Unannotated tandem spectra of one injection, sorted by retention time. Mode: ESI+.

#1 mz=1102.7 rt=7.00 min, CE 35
**very strong (above 60% of base peak)** 665.3
**strong (25-60%)** 647.3	666.3	1084.7
**medium (5-25%)** 339.3	485.3	486.3	607.3	648.3	892.3	971.5	1043.5	1044.5	1083.6

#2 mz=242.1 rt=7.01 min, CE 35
**very strong (above 60% of base peak)** 224.0
**strong (25-60%)** 225.0
**medium (5-25%)** 189.0	198.2	206.4	207.1

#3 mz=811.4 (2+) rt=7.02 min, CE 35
**very strong (above 60% of base peak)** 736.6
**strong (25-60%)** 680.1
**medium (5-25%)** 666.1	681.0	722.7	728.1	737.5	788.2	789.0	793.2	1065.5	1164.5	1165.5	1222.6

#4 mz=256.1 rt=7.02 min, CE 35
**very strong (above 60% of base peak)** 124.0

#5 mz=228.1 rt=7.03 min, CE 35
**very strong (above 60% of base peak)** 192.9
**strong (25-60%)** 88.2	102.1
**medium (5-25%)** 74.2	116.2	128.2	130.3	144.3	158.2	172.3	192.3	210.3	211.1	219.3

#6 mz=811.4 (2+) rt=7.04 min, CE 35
**very strong (above 60% of base peak)** 736.7
**strong (25-60%)** 680.1
**medium (5-25%)** 666.5	681.0	722.7	737.5	788.2	793.2	794.1	1065.5	1066.4	1164.5	1165.6	1222.6

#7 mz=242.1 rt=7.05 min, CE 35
**very strong (above 60% of base peak)** 224.0
**strong (25-60%)** 224.9
**medium (5-25%)** 76.1	130.2	177.1	189.0	198.0	206.9	219.7	234.0	235.1
**weak (below 5%)** 233.4

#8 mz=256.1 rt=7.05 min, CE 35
**very strong (above 60% of base peak)** 124.1

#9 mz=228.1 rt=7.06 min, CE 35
**very strong (above 60% of base peak)** 193.1
**strong (25-60%)** 88.1	102.1
**medium (5-25%)** 74.2	116.2	128.2	130.2	144.2	187.1	192.4	210.1	211.1
**weak (below 5%)** 158.2	186.4

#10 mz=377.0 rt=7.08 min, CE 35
**very strong (above 60% of base peak)** 309.0
**strong (25-60%)** 308.0

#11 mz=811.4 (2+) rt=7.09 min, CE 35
**very strong (above 60% of base peak)** 736.7
**strong (25-60%)** 680.4	737.5
**medium (5-25%)** 666.2	722.8	728.1	788.3	789.0	793.7	1065.5	1066.5	1164.5	1165.5	1222.6

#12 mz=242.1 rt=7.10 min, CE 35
**very strong (above 60% of base peak)** 224.1
**strong (25-60%)** 225.1
**medium (5-25%)** 189.0	198.1	207.0

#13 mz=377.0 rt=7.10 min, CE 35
**very strong (above 60% of base peak)** 309.0
**strong (25-60%)** 308.0

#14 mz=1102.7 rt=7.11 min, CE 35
**very strong (above 60% of base peak)** 665.3	666.3
**strong (25-60%)** 485.4	647.2	648.3	1084.6
**medium (5-25%)** 486.2	892.4	893.4	971.3	989.1	1043.7	1044.5	1083.9

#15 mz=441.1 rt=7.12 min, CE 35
**very strong (above 60% of base peak)** 423.0	423.8
**strong (25-60%)** 312.2	343.6
**medium (5-25%)** 245.1	265.1	292.0	298.3	308.3	328.9	344.3	381.1	393.0	396.6

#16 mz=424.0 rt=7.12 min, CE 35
**very strong (above 60% of base peak)** 343.8	360.0	376.1	405.4
**strong (25-60%)** 210.3	272.3	291.0	292.3	295.3	387.6	392.1	411.0
**medium (5-25%)** 181.9	378.1

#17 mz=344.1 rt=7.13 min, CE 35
**very strong (above 60% of base peak)** 182.0
**strong (25-60%)** 118.2
**medium (5-25%)** 132.1	150.2	229.1	311.1	326.3
**weak (below 5%)** 276.0	327.2

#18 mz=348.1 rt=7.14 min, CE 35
**very strong (above 60% of base peak)** 136.1
**medium (5-25%)** 119.1

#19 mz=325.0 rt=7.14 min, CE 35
**very strong (above 60% of base peak)** 268.2
**medium (5-25%)** 97.2	269.1
**weak (below 5%)** 212.1

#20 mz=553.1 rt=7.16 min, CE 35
**very strong (above 60% of base peak)** 472.9
**medium (5-25%)** 289.1	311.2	363.1	377.0	391.0	462.8	466.0	467.7	481.3	490.2	503.0	520.1	527.1

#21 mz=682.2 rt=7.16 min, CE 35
**very strong (above 60% of base peak)** 472.7	552.7
**medium (5-25%)** 343.8	390.9

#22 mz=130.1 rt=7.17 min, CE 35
**very strong (above 60% of base peak)** 84.2

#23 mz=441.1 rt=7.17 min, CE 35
**very strong (above 60% of base peak)** 312.1	423.0
**strong (25-60%)** 423.7
**medium (5-25%)** 144.0	179.1	265.0	311.2	343.8	348.5	360.3	363.2	381.0	397.2	404.7

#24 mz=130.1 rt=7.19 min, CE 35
**very strong (above 60% of base peak)** 84.1

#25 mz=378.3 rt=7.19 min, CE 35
**very strong (above 60% of base peak)** 309.9

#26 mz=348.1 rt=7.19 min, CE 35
**very strong (above 60% of base peak)** 136.1
**weak (below 5%)** 119.1

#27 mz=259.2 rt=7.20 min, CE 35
**very strong (above 60% of base peak)** 241.1
**strong (25-60%)** 105.3	130.1	175.2	218.0
**medium (5-25%)** 135.3	185.0	188.5	199.3	213.2	217.2	231.3	232.2	242.1

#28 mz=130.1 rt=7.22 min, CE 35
**very strong (above 60% of base peak)** 84.1

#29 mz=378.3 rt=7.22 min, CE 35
**very strong (above 60% of base peak)** 310.0

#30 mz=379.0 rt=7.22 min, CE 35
**very strong (above 60% of base peak)** 311.0
**strong (25-60%)** 310.0

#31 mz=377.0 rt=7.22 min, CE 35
**very strong (above 60% of base peak)** 309.0
**strong (25-60%)** 308.0

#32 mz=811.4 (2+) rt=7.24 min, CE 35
**very strong (above 60% of base peak)** 736.6
**strong (25-60%)** 680.1
**medium (5-25%)** 666.1	681.1	722.7	737.4	788.1	793.2	1065.5	1164.5	1165.6	1221.5	1222.6
**weak (below 5%)** 801.8

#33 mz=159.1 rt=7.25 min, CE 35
**very strong (above 60% of base peak)** 141.1
**strong (25-60%)** 142.0
**medium (5-25%)** 115.2	117.1	118.1	131.1
**weak (below 5%)** 72.2	99.0	102.1	127.0	138.5

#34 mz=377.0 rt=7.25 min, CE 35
**very strong (above 60% of base peak)** 309.0
**strong (25-60%)** 308.0

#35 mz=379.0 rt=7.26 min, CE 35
**very strong (above 60% of base peak)** 311.0
**strong (25-60%)** 310.0

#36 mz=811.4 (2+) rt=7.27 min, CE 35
**very strong (above 60% of base peak)** 737.1
**strong (25-60%)** 680.1	736.3
**medium (5-25%)** 666.5	680.9	723.0	787.8	788.5	793.2	794.0	1066.5	1164.5	1165.5	1222.6

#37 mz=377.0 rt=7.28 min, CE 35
**very strong (above 60% of base peak)** 309.0
**strong (25-60%)** 308.0

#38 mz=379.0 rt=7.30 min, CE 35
**very strong (above 60% of base peak)** 311.0
**strong (25-60%)** 310.0

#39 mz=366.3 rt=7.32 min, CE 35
**very strong (above 60% of base peak)** 248.9
**medium (5-25%)** 278.0	306.1	320.1	322.1

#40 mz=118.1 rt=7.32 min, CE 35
**very strong (above 60% of base peak)** 72.2

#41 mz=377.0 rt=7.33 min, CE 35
**very strong (above 60% of base peak)** 309.0
**strong (25-60%)** 308.0

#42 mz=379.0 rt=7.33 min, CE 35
**very strong (above 60% of base peak)** 311.0
**strong (25-60%)** 310.1

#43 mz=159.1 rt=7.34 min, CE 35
**very strong (above 60% of base peak)** 141.1
**strong (25-60%)** 142.2
**medium (5-25%)** 72.2	115.1	117.2	118.2	131.1
**weak (below 5%)** 103.2	114.2	138.4

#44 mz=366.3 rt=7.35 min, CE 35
**very strong (above 60% of base peak)** 249.1
**medium (5-25%)** 173.1	322.1
**weak (below 5%)** 276.0

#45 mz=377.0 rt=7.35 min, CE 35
**very strong (above 60% of base peak)** 309.0
**strong (25-60%)** 308.0

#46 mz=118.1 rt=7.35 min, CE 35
**very strong (above 60% of base peak)** 72.2

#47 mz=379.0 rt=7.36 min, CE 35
**very strong (above 60% of base peak)** 310.9
**strong (25-60%)** 310.0

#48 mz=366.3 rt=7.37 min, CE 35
**very strong (above 60% of base peak)** 249.1
**medium (5-25%)** 173.0	306.1
**weak (below 5%)** 273.9	322.0	347.9

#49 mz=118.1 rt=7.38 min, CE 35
**very strong (above 60% of base peak)** 72.2

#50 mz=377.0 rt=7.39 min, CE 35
**very strong (above 60% of base peak)** 309.0
**strong (25-60%)** 308.0

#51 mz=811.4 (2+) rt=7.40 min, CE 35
**very strong (above 60% of base peak)** 680.1	737.0
**strong (25-60%)** 736.3
**medium (5-25%)** 666.2	681.1	722.8	728.0	788.5	793.3	1065.5	1066.5	1164.6	1165.6	1222.6

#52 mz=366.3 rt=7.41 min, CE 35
**very strong (above 60% of base peak)** 249.0
**medium (5-25%)** 172.9	204.1
**weak (below 5%)** 305.4

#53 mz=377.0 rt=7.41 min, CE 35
**very strong (above 60% of base peak)** 309.0
**strong (25-60%)** 308.0

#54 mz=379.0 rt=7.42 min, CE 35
**very strong (above 60% of base peak)** 311.0
**strong (25-60%)** 310.0

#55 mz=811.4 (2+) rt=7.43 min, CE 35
**very strong (above 60% of base peak)** 736.3	737.0
**strong (25-60%)** 679.7	680.5	788.2
**medium (5-25%)** 666.1	722.7	727.7	793.3	1065.5	1066.5	1164.6	1165.5	1221.5

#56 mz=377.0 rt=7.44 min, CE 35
**very strong (above 60% of base peak)** 309.0
**strong (25-60%)** 308.0

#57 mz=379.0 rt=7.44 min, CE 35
**very strong (above 60% of base peak)** 311.0
**strong (25-60%)** 310.0

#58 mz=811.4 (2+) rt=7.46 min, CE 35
**very strong (above 60% of base peak)** 680.1	736.3	737.1
**medium (5-25%)** 666.1	681.0	722.7	788.2	793.3	794.1	801.7	1065.5	1164.5	1165.6	1221.6

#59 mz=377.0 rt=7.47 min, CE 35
**very strong (above 60% of base peak)** 309.0
**strong (25-60%)** 308.1

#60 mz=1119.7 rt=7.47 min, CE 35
**very strong (above 60% of base peak)** 947.2

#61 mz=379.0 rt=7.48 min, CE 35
**very strong (above 60% of base peak)** 311.0
**strong (25-60%)** 310.0

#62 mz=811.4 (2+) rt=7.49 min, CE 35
**very strong (above 60% of base peak)** 736.7
**strong (25-60%)** 680.1	737.5
**medium (5-25%)** 666.4	681.0	722.8	728.2	788.3	794.0	1065.5	1066.6	1164.6	1165.5	1222.5

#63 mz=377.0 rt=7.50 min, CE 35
**very strong (above 60% of base peak)** 309.0
**strong (25-60%)** 308.0

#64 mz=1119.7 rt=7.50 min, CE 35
**very strong (above 60% of base peak)** 990.8

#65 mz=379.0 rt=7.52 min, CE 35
**very strong (above 60% of base peak)** 311.0
**strong (25-60%)** 310.0

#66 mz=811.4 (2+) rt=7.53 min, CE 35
**very strong (above 60% of base peak)** 737.0
**strong (25-60%)** 680.2
**medium (5-25%)** 666.3	681.0	722.8	736.3	788.6	793.6	1066.5	1164.5	1165.5	1166.6	1222.6
**weak (below 5%)** 723.4

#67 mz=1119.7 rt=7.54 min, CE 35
**very strong (above 60% of base peak)** 1008.4

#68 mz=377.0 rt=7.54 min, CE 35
**very strong (above 60% of base peak)** 309.0
**strong (25-60%)** 308.0

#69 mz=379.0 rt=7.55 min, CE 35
**very strong (above 60% of base peak)** 311.0
**strong (25-60%)** 310.0

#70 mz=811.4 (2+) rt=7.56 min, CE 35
**very strong (above 60% of base peak)** 736.6
**strong (25-60%)** 680.1
**medium (5-25%)** 665.8	666.5	681.0	722.7	737.5	787.9	788.6	1065.4	1164.6	1165.5	1222.5
**weak (below 5%)** 1221.5

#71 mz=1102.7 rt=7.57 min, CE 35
**very strong (above 60% of base peak)** 665.2
**strong (25-60%)** 647.3	666.3	1084.6
**medium (5-25%)** 339.1	485.3	486.3	607.3	648.3	892.4	1043.4	1044.4	1083.6
**weak (below 5%)** 608.4

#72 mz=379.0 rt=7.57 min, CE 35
**very strong (above 60% of base peak)** 311.0
**strong (25-60%)** 309.9

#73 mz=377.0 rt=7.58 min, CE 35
**very strong (above 60% of base peak)** 309.1
**strong (25-60%)** 308.0

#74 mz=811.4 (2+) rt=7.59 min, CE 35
**very strong (above 60% of base peak)** 736.7
**strong (25-60%)** 680.1
**medium (5-25%)** 665.9	666.5	681.0	722.7	737.5	788.2	789.0	793.3	1065.5	1066.6	1164.6	1165.6

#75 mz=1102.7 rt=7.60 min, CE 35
**very strong (above 60% of base peak)** 665.3	666.3
**strong (25-60%)** 648.3	1044.5	1084.6
**medium (5-25%)** 339.2	485.4	486.3	607.2	647.3	892.4	971.5	989.5	1083.5

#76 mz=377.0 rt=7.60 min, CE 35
**very strong (above 60% of base peak)** 309.0
**strong (25-60%)** 308.0

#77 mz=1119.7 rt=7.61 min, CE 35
**very strong (above 60% of base peak)** 1092.1
**strong (25-60%)** 938.9

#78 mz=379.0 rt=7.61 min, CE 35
**very strong (above 60% of base peak)** 311.0
**strong (25-60%)** 310.0

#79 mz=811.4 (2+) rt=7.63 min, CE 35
**very strong (above 60% of base peak)** 737.0
**strong (25-60%)** 680.2
**medium (5-25%)** 666.3	667.0	681.0	722.8	736.4	737.9	788.5	793.6	1066.5	1164.5	1165.5	1222.5

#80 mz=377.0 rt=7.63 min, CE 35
**very strong (above 60% of base peak)** 309.0
**strong (25-60%)** 308.0

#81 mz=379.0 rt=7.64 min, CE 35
**very strong (above 60% of base peak)** 311.0
**strong (25-60%)** 310.0

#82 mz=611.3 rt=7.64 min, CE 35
**very strong (above 60% of base peak)** 398.3	449.3
**strong (25-60%)** 397.3	448.2	578.3
**medium (5-25%)** 195.1	196.2	365.2	366.2	369.2	399.3	437.2	450.3	579.3

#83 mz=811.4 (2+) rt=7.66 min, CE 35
**very strong (above 60% of base peak)** 736.7
**strong (25-60%)** 680.5	737.5
**medium (5-25%)** 666.2	679.8	722.7	788.5	793.2	794.1	1065.6	1066.5	1164.5	1165.5	1221.6

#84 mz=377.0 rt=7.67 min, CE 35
**very strong (above 60% of base peak)** 309.0
**strong (25-60%)** 308.0

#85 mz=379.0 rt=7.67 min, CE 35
**very strong (above 60% of base peak)** 311.0
**strong (25-60%)** 310.0

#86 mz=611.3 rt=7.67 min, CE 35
**very strong (above 60% of base peak)** 398.3	449.2
**strong (25-60%)** 397.3	448.2	578.3
**medium (5-25%)** 195.2	365.3	366.3	369.3	399.4	436.2	437.2	450.2	579.3

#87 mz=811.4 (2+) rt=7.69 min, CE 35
**very strong (above 60% of base peak)** 737.0
**strong (25-60%)** 680.1	736.3
**medium (5-25%)** 666.2	681.0	722.7	728.2	788.1	801.8	1065.5	1164.5	1165.6	1221.5	1222.6

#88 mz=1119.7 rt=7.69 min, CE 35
**very strong (above 60% of base peak)** 744.6	1085.1

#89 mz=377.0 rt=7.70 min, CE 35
**very strong (above 60% of base peak)** 309.0
**strong (25-60%)** 308.0

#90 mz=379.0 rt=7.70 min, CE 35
**very strong (above 60% of base peak)** 311.0
**strong (25-60%)** 310.0

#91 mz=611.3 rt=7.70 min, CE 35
**very strong (above 60% of base peak)** 398.3	449.2
**strong (25-60%)** 397.3	448.2	578.2
**medium (5-25%)** 195.1	365.3	366.2	369.2	399.3	436.1	437.2	450.3	579.2
